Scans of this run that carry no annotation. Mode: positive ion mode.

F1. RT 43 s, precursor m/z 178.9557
96.9350 45
101.0061 100
122.9478 41
133.9806 38
145.9512 49
163.9575 40

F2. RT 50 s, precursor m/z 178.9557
100.0797 11
101.0045 100
102.6405 23
117.5034 42
135.8950 32

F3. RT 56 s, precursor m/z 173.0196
116.9368 54
130.9662 8
136.9342 45
138.9491 100

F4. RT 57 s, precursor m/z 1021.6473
173.9843 3
365.9024 21
599.7094 28
664.6675 18
715.8558 28
716.6814 22
778.5424 17
818.1513 8
821.7132 18
918.8831 7
943.9919 100
944.9936 34
945.0697 18
946.0734 18

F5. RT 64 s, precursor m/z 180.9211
101.0017 100
119.0641 12
119.0836 21
169.8896 34

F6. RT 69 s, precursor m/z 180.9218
101.0036 100
110.0737 50
113.9706 42
114.1492 10

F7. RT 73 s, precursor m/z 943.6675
406.9724 83
432.8219 22
432.8716 28
522.7534 94
530.8434 22
532.1649 100
559.6829 59
575.8875 70
649.9662 85
662.7364 11
868.7913 98
869.3488 76
882.1649 50
928.1299 48

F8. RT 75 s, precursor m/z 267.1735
97.9882 37
131.0026 36
147.9344 35
150.9489 30
187.0583 100
243.0131 40
245.0496 29

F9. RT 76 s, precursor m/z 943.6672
175.0387 85
287.0033 100
388.8621 73
417.8450 88
504.3929 46
533.7828 65
566.6927 75
609.7289 37
610.8883 67
652.8268 87
705.0762 54
764.0388 58
772.7335 62
838.0536 38

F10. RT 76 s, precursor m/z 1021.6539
100.9978 30
492.1580 27
498.5944 43
528.5125 29
623.6755 22
655.0051 27
764.8202 32
786.8278 32
851.3346 26
943.9841 100
944.0604 32
944.9493 23
950.0814 12
975.7482 11

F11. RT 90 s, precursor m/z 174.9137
124.9687 51
134.8715 37
138.9475 100
156.9619 40
159.0860 41
169.9389 43

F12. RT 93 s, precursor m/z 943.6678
261.2866 36
275.9973 71
284.0435 76
404.8831 86
562.8986 71
594.7864 74
619.8931 86
698.0062 21
722.7622 100
739.6826 86
764.7256 93
775.3627 83
865.5267 83

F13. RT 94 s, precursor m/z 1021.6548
135.0009 35
304.8664 27
434.7037 12
437.1887 11
524.4839 31
547.7592 27
582.7759 20
677.9450 22
694.0839 23
788.0778 22
821.7237 19
943.9695 100
984.7074 24
1005.9744 18

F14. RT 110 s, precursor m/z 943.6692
158.9528 89
248.1544 11
413.9923 11
515.7053 30
605.8064 41
611.7384 59
640.5118 11
645.6851 100
653.6852 68
702.9045 61
754.7355 57
780.6082 75
858.6481 52

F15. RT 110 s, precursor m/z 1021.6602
361.2832 25
373.3094 34
596.9382 18
635.0733 23
668.7620 18
671.8331 35
738.7080 30
817.6717 22
940.9425 22
943.9936 100
944.9762 25
945.9799 22
946.9779 19
948.8101 41

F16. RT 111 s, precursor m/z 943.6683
181.8014 97
540.7714 73
556.6924 84
592.8854 57
594.2140 78
736.7087 76
740.7875 95
747.6395 100
748.8372 86
758.3274 92
766.1576 68
789.2966 14
813.2225 95
931.7474 32

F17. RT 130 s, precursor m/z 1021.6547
360.0211 31
510.8090 13
577.7325 25
626.7303 16
649.1393 26
691.8206 22
701.2438 13
722.6285 34
766.7194 27
768.7377 21
789.9899 25
864.7131 19
943.9900 100
945.0232 35

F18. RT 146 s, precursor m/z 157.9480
125.0044 100
152.9435 75

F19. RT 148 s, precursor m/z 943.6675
107.9624 80
184.0489 90
425.4089 28
454.4510 12
527.8165 78
563.5125 98
591.9066 82
600.8691 75
636.1324 35
665.6727 78
762.8663 100
770.6922 35
901.9891 62
923.0373 82

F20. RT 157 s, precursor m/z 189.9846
101.0373 39
102.0343 37
116.0468 56
118.1298 40
119.0509 55
125.9405 36
128.0476 100
128.0713 40
144.0411 42
150.0454 54
155.9758 49
171.0900 39
172.0470 77
174.1179 38

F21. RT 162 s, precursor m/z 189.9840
100.8597 31
102.0409 33
116.0194 27
116.0502 100
117.0507 21
128.0500 66
129.0508 28
130.0357 36
132.0450 35
132.9024 27
145.0437 24
154.0332 33
162.0549 53
172.0423 67

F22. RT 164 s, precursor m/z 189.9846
100.0180 27
101.0369 48
102.0324 24
116.0498 100
127.9206 26
128.0511 68
130.0308 55
130.0460 30
144.0434 31
146.0619 29
154.0303 29
162.0581 54
163.0490 24
172.0382 71

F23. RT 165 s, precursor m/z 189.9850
97.9902 29
101.0437 44
107.0750 43
116.0492 100
121.9677 31
126.0367 51
128.0504 90
129.8456 36
130.0044 37
130.0271 31
145.0438 36
148.0700 33
162.0467 25
172.0396 83

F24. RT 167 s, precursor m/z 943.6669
107.9727 73
115.0568 100
120.9915 91
147.9949 84
183.1024 49
264.0412 76
443.5244 65
565.2147 67
586.2838 73
615.2882 80
620.0664 56
636.8505 56
643.6793 80
788.0107 51

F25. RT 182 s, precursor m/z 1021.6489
107.9645 40
571.8111 22
573.7211 34
590.8081 37
627.7323 21
638.7405 21
671.7099 24
675.6462 25
678.8005 26
682.7211 26
754.7471 22
769.7424 43
944.0082 100
945.9501 23

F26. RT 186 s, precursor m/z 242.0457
95.0567 44
96.0864 8
101.9479 74
103.0538 100
112.0891 45
131.0499 39
153.0122 29

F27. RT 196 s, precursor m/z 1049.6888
129.0529 100
134.0439 5
158.9602 29
307.7972 5
528.1909 26
551.7203 31
733.6854 38
845.7782 28
888.1026 23
932.7059 27
994.0024 20
995.9046 19
1006.9770 24
1037.4500 24

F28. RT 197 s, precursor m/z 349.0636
128.9196 53
134.1626 8
185.9845 45
272.2439 100
296.1889 52
296.8332 65
311.3851 68
344.1279 75

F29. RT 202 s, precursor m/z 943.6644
122.8684 59
183.0298 71
304.1993 80
325.2762 90
593.8261 78
606.1844 65
662.8519 65
688.8768 100
714.4396 45
732.7330 61
761.7350 61
815.7276 53
901.9719 69
941.6155 59

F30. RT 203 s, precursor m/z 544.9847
171.9817 43
174.9937 54
183.9929 100
185.9895 79
186.9934 37
204.0116 41
209.9918 36
300.7556 38
304.0540 97
304.0956 37
305.0394 43
306.0476 65
436.8811 46
528.2742 38

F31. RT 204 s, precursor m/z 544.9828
144.9551 23
152.1985 18
176.9871 23
183.9922 72
184.9869 39
203.0064 33
228.9144 20
284.8992 26
286.0345 19
288.0414 21
301.2008 30
304.0482 100
306.0472 79
307.0468 30

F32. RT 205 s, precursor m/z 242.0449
95.0613 18
96.0709 9
101.9199 7
102.0478 20
103.0548 90
104.0556 15
112.0882 16
131.0484 100
132.0587 8
134.9431 9
138.0660 8
141.0709 9
157.0217 9
185.9059 8

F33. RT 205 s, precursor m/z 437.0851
128.9650 69
140.0680 27
174.9911 54
190.8886 48
257.2711 75
264.0963 57
274.0829 100
289.9643 67
327.1706 63
329.8616 63
354.9036 46
404.6670 34
421.3140 46
430.7375 57

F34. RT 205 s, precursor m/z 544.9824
173.7847 16
174.9929 36
183.9938 100
185.9914 23
202.0093 22
203.9945 14
288.0347 18
289.6830 14
302.9096 14
304.0525 83
305.0555 23
306.0522 53
307.0488 15
324.0963 15

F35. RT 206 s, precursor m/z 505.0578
99.0094 6
122.8728 8
208.1113 8
219.9315 13
221.9935 10
239.0857 8
264.1111 100
265.1150 19
265.1517 9
275.8949 10
285.9083 8
437.2346 9
438.2423 8
444.8333 7

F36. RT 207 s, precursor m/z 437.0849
122.0689 41
150.9734 41
214.9687 75
219.8961 59
232.0751 60
249.9214 45
253.9586 70
276.0767 44
276.9140 53
285.2928 100
343.1948 53
350.8806 18
434.2972 47

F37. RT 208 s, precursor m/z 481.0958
103.0550 59
112.0867 71
131.0486 54
132.0502 60
178.1248 35
191.8687 32
216.9340 40
220.8592 32
241.0932 32
242.1252 100
243.1232 33
264.1104 35
291.9434 33
477.0335 45

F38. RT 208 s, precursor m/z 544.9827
95.9987 13
183.9904 14
184.0138 11
186.9907 36
258.1336 14
263.7469 13
266.1215 12
287.0434 17
304.0512 100
305.0922 13
306.0519 37
322.0551 28
324.0543 13
396.3345 13

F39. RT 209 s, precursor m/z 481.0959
95.0610 30
122.0314 29
131.0517 49
152.9433 36
165.1344 35
240.0990 25
242.1301 100
243.1308 31
252.9065 26
264.1034 24
267.1516 31
302.9856 27
310.0135 34
345.7766 23

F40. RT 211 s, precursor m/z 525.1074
188.8892 68
197.9761 67
204.9107 81
224.1366 91
318.9855 53
349.9788 72
353.9142 60
355.9277 54
367.7202 100
403.1349 46
452.5014 75
453.9547 58
457.1790 53
490.7806 44

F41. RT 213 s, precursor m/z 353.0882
95.0607 44
112.0920 39
131.0461 40
138.0657 100
214.9193 40
223.1162 42
228.0965 36
237.0530 32
240.1334 38
242.1299 37
250.9232 34
280.8929 52
324.0322 35
331.2226 35

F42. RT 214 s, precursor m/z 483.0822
95.0605 35
99.0630 26
112.0874 31
115.1573 41
125.0980 25
131.0476 53
133.0610 27
138.0676 100
139.0666 30
235.1478 29
236.2203 34
242.1286 83
243.1245 41
316.9277 29

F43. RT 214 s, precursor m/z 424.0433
136.0344 44
138.0538 43
164.0393 39
166.0516 65
191.7753 47
192.0676 44
195.1637 50
205.1248 44
206.1123 47
223.1459 75
260.1286 68
316.1310 51
360.1795 100
367.1981 44

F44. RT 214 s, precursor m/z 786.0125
173.9844 18
181.9116 28
227.9883 18
307.0496 22
322.0611 19
351.8286 23
372.6990 23
401.1116 21
412.9005 21
537.2280 22
545.1733 100
546.1780 24
547.1690 27
551.9696 19

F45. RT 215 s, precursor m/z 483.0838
95.0591 44
107.0832 38
112.0916 43
113.0884 50
131.0490 51
138.0653 100
145.1085 56
224.1218 46
242.1208 37
249.1479 41
285.8510 35
357.0702 50
370.8603 36
481.2552 65

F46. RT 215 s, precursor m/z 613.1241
177.8673 86
248.1154 81
271.8994 56
285.9554 100
305.0541 68
306.8504 77
341.9754 77
364.9205 52
400.8405 65
437.0847 53
440.8000 52
447.3512 79
471.0667 60
610.0959 65

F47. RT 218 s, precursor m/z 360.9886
95.0612 17
103.0568 21
114.8795 15
121.1009 23
131.0488 100
132.0491 32
138.0666 38
139.0498 18
200.1241 17
205.7748 17
208.0289 20
209.0222 19
242.1232 15
251.0298 15

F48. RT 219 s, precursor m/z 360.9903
95.0591 15
103.0542 46
104.0648 14
114.1363 14
131.0489 100
132.0558 29
132.0868 13
138.0676 27
138.0893 13
194.0167 17
208.9619 15
224.1277 25
235.0772 13
250.0285 15

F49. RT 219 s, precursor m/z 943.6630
107.9665 85
381.7863 69
430.1880 61
442.7491 65
455.8436 87
505.7697 85
516.0355 69
559.8050 70
607.0569 67
620.7950 83
665.3234 67
702.7147 61
746.2084 69
791.2822 100

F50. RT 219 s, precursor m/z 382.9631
95.0610 44
134.1097 35
152.9827 27
160.9893 40
257.8459 26
264.1082 100
264.1478 32
265.1159 31
265.8942 42
266.1182 42
285.1548 26
331.2184 42
349.1043 33
351.8317 40

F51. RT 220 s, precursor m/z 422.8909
151.0344 22
183.9917 51
185.9904 25
187.0037 20
197.9957 21
202.0003 34
203.0006 20
234.9307 24
261.1642 20
279.9958 23
304.0455 100
305.0559 33
306.0484 43
307.0699 22

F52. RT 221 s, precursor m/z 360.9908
95.0650 45
103.0580 66
113.0884 46
129.0056 52
131.0503 100
132.0800 62
133.0789 41
138.0660 41
176.8918 48
223.8746 69
225.1151 47
234.9461 55
311.1923 44
323.2225 59

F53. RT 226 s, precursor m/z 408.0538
96.0865 50
101.0758 44
104.0559 54
105.0601 38
106.0499 40
108.0459 71
110.0947 38
136.0356 69
149.1109 46
167.1278 38
234.9158 40
260.1261 100
271.1489 40
279.9662 40

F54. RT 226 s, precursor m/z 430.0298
173.8950 52
192.1612 10
210.9896 52
265.0352 100
278.8218 64
316.8531 68
317.0799 56
328.0605 88
329.1682 72
332.8762 78
351.2724 56
360.8375 56
406.8361 54
410.2878 80

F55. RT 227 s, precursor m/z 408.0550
95.0855 11
97.9705 7
104.0541 25
108.0559 7
136.0388 31
138.0546 22
174.0534 10
195.1487 25
196.1528 13
223.1409 15
257.0063 9
260.1280 100
360.1940 10
361.1938 8

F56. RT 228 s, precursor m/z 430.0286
144.1452 9
145.0990 49
191.9406 9
257.0669 55
276.0999 62
282.0547 93
294.9746 40
303.9637 100
321.7252 56
323.2191 71
341.0266 95
343.2318 64
345.0483 51
390.2603 58

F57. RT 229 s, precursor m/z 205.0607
95.0884 37
96.8723 32
108.0462 53
110.0778 41
116.9603 32
124.0802 41
133.0354 29
136.0381 100
139.0193 36
139.0592 34
174.0864 35
185.1142 31
188.0585 30
202.1083 32

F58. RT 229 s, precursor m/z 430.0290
150.1405 57
200.1921 73
255.1206 64
270.0252 23
270.0939 59
281.0992 91
314.9283 11
324.1927 100
335.0070 66
362.9610 91
371.2319 59
402.8430 82
420.2317 61
428.1553 100

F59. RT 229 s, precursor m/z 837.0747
226.9672 5
276.7051 5
300.9554 5
319.9352 6
349.1563 7
365.3728 5
374.8222 6
425.9302 7
430.1747 100
430.2499 6
430.4728 5
431.1802 32
432.1793 10
471.3472 5

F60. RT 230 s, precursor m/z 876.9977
165.9743 11
305.8922 12
385.3801 12
411.8125 14
422.1151 15
430.1726 34
453.1026 10
470.1145 100
471.1168 20
471.3385 14
472.1143 58
473.1158 12
512.7762 11
752.1952 11

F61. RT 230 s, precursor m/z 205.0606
95.0852 60
98.0788 32
101.0676 31
108.0474 41
108.0719 27
110.0319 30
112.9910 32
124.1113 34
136.0397 100
138.0542 89
146.0955 36
173.1057 31
182.9973 45
202.1197 26

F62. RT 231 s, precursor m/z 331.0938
152.9483 50
169.9802 76
181.8978 82
187.0935 18
211.0558 100
231.1148 50
310.8340 60

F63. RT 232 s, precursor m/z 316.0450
103.0564 35
107.0496 100
108.0560 43
112.0896 27
131.0482 73
138.0672 81
139.0711 34
185.0224 38
190.1305 36
216.9312 28
234.9859 25
241.1057 34
242.1365 43
250.9356 32

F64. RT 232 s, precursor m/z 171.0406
116.9303 91
134.9431 100
160.7068 11

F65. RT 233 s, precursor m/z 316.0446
95.0571 44
101.9520 37
103.0593 38
107.0511 36
129.9249 36
131.0520 100
132.0524 39
138.0676 80
168.9878 38
171.0692 37
226.9582 46
237.9666 38
270.9942 42
305.8643 46

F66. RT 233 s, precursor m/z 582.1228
107.9644 72
196.9748 100
278.9942 51
289.1072 66
316.9128 87
323.3440 62
325.9474 74
366.8885 51
396.9923 79
418.9027 72
462.6506 72
465.7037 81
469.7756 66

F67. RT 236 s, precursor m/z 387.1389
101.0037 39
131.0458 41
135.9993 29
146.0546 43
149.0281 47
178.1259 58
205.1320 100
206.1348 61
240.9973 36
243.1091 28
267.1744 4
287.3503 4
320.9293 36
323.2116 38

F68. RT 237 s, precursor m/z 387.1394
114.1023 23
116.1588 25
125.1021 34
131.0549 20
177.9760 21
178.1221 81
199.0950 23
200.0509 30
205.1300 100
217.0981 21
265.1709 22
276.0235 24
293.2130 22
333.2462 25

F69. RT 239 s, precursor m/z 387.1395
95.0606 8
107.0512 13
112.0852 10
131.0499 23
178.1196 31
179.1234 20
196.1377 7
198.2030 11
205.1308 100
206.1335 11
242.1168 8
243.1118 8
276.0533 8
341.2247 10

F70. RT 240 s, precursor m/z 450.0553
138.0612 33
147.0497 12
160.0853 100
162.0415 21
212.1067 45
256.8911 33
290.8629 30
315.1438 12
331.0771 37
339.8842 25
341.2431 28
353.1844 39
353.8654 28
369.1297 28

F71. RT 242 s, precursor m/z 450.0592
119.0619 17
124.0782 20
134.0453 16
135.0472 15
159.1714 14
160.0873 100
161.0905 20
174.1076 20
182.9222 16
286.8851 15
291.1416 24
326.0664 15
328.9406 21
387.1839 18

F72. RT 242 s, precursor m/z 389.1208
107.0503 45
131.0505 100
149.0286 84
183.1753 10
205.0819 98
219.9142 78
238.8858 76
243.1062 65
272.9146 92
275.0959 82
293.7351 27
329.0959 69
333.0904 63
343.1728 82

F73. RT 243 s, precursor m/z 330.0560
96.0631 30
105.0682 33
107.0484 100
108.0492 64
108.0637 32
131.0495 85
135.0808 76
138.0648 98
139.0687 28
143.0825 32
183.0970 34
244.1126 32
254.8792 32
297.1421 30

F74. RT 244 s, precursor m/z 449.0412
95.0629 59
129.1027 53
131.0475 54
132.9895 45
138.0668 100
139.0638 34
202.9070 43
225.1268 49
231.0875 53
242.1355 32
275.1050 38
359.2507 32
364.9581 34
373.2132 34

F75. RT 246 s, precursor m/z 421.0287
105.0702 100
107.0440 75
112.0873 72
135.0724 67
147.0630 70
173.0532 79
173.1134 72
175.0830 68
193.0724 72
203.0742 79
207.9330 70
300.0996 79
363.1921 68
371.0745 68

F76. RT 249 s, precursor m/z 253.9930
132.0411 36
135.0517 34
151.9678 36
152.0610 31
153.0675 28
180.0810 100
182.0697 26
190.0645 56
191.0673 26
197.0810 21
208.0738 29
218.9260 29
221.0488 27
236.0639 28

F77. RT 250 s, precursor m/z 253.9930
132.0479 18
134.9615 26
143.0539 19
152.0659 34
180.0816 100
181.0652 19
190.0632 37
191.0739 23
194.0639 21
197.0782 22
202.9808 23
208.0720 60
233.9068 19
234.9557 21

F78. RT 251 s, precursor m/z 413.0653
114.0938 47
123.0427 32
199.9975 31
202.1027 33
208.9878 36
241.0871 100
242.0914 36
255.1061 34
282.1079 38
284.0982 51
297.8938 39
316.8988 37
326.1374 55
327.1435 59

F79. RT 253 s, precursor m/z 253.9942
119.1531 31
132.0414 32
146.0233 31
152.0600 34
153.0676 49
156.0833 52
163.0575 31
168.0759 47
180.0804 98
181.0646 100
183.0729 32
206.0606 32
208.0755 38
219.0616 32

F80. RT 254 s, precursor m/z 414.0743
107.0832 38
130.0644 37
132.0819 100
133.0866 54
134.0567 34
155.0601 34
179.1383 42
183.0809 32
221.0545 45
231.1059 44
264.0768 50
300.8694 31
318.1970 45
347.1364 31

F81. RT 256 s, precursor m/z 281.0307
118.9424 34
119.0763 58
120.0459 31
130.0407 33
131.0600 34
134.0944 89
138.9935 32
146.0247 100
147.0657 61
148.0434 80
165.0628 41
190.0726 36
222.1013 35
223.0949 31

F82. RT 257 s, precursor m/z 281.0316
103.0554 20
118.0674 26
119.0732 66
120.0448 58
131.0468 19
134.0985 100
146.0219 68
147.0285 18
147.0685 37
148.0375 47
161.0478 29
161.0663 23
196.1145 27
222.0918 36

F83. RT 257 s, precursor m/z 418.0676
95.0609 32
98.8588 16
103.0513 40
105.0708 34
107.0502 36
112.0882 45
131.0485 100
135.0806 86
136.0782 17
140.0678 19
225.0969 14
225.1238 16
242.1275 47
243.1303 25

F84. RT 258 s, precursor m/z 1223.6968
175.0777 47
243.9507 36
265.1222 38
303.1056 78
566.8004 41
596.7192 40
609.1615 37
625.0268 43
705.6508 43
711.9563 51
785.2412 49
944.0013 100
946.0067 39
1168.6287 51

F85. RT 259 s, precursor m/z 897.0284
135.0076 13
156.9516 13
164.9220 15
324.0025 13
332.0552 13
452.1114 20
469.4819 13
480.1334 100
481.1264 32
482.1321 45
483.1375 22
487.1799 17
618.2381 14
655.1611 13

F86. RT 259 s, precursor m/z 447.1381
100.0756 96
156.9416 81
159.0581 92
164.9808 88
211.0729 92
279.1369 69
281.3092 85
317.2067 77
346.0913 85
347.0579 100
350.8539 92
355.0941 73
411.0572 67
445.2103 65

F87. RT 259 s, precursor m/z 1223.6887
303.1120 100
304.1192 28
321.0858 25
509.1452 24
575.9677 24
582.8519 27
621.8013 26
664.1014 25
701.3217 24
817.1702 28
836.5193 25
913.7114 25
943.9940 47
1166.3838 25

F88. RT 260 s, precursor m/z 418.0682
99.0747 14
103.0530 24
105.0699 15
107.0499 58
112.0874 37
131.0501 100
135.0077 14
135.0792 54
140.1149 17
148.0771 15
155.0103 15
224.1282 16
230.0448 15
242.1284 49

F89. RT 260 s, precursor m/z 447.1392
107.0440 58
187.0635 69
210.9140 74
254.1010 58
260.0138 71
281.1091 69
319.0776 65
327.9806 62
361.1431 63
389.2538 65
406.6708 74
427.7598 60
445.2297 100
445.3155 60

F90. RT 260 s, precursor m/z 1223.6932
300.8655 34
303.1053 63
307.1255 39
400.0872 38
466.7950 42
576.6942 42
703.8226 34
727.7997 42
747.4044 41
941.6199 36
943.9879 100
944.4130 36
945.9794 48
1185.3297 38

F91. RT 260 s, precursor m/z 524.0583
136.0410 41
140.1102 38
145.0700 50
167.1138 50
195.1508 83
196.1292 39
203.1225 43
205.1330 43
205.9858 49
206.1146 40
288.1671 40
360.1856 100
382.1400 39
392.8392 41

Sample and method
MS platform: maXis
Run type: standard
Method: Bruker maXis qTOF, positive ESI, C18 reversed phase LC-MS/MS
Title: NIH Natural Products Library
